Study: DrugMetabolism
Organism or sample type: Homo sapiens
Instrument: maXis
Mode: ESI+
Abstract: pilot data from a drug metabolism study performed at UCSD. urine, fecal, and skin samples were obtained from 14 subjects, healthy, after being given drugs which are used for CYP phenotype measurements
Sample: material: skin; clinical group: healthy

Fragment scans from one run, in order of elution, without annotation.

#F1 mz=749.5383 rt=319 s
strong (>30%): 749.5377

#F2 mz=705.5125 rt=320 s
strong (>30%): 705.5127

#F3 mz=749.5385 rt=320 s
strong (>30%): 749.5385
weak (<5%): 746.5924

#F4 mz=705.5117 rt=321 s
strong (>30%): 705.5123
weak (<5%): 703.4540

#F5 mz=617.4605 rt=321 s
strong (>30%): 617.4608
weak (<5%): 540.0059 615.4356

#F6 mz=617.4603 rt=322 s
strong (>30%): 617.4596
weak (<5%): 540.0082 615.4332

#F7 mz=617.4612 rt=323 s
strong (>30%): 617.4601
weak (<5%): 540.0030 615.4330

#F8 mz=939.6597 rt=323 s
strong (>30%): 939.6589
weak (<5%): 299.2615 501.2564 509.3199 511.2565 527.3607 541.3874 566.4486 568.6382 601.3209 806.4191 862.5397 880.5132 914.4064 935.5840 935.6533 935.7061 936.5535 936.7228 937.5768 937.7239 938.1255

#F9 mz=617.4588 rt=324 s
strong (>30%): 617.4613
weak (<5%): 221.1364 413.9724 477.9897 540.0063 613.9246 614.4405 615.4417

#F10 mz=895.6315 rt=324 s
strong (>30%): 895.6305
weak (<5%): 453.3177 520.3046 549.3032 551.3160 553.3340 775.9288 891.5345 891.6019 891.6759 892.5550 893.4598 893.5865 893.6358

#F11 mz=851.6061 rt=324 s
strong (>30%): 851.6062
weak (<5%): 395.2769 477.3470 481.3047 481.3386 847.5331 847.6621 847.9047 848.5120 848.5602 848.5938 848.6460 849.0184 849.5742 849.6607 849.7646

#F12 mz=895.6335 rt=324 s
strong (>30%): 895.6324
weak (<5%): 287.0783 328.2036 409.2899 433.3206 463.3690 521.3157 523.3281 551.3179 552.3334 891.6052 891.6799 892.5680 892.6830 893.6133
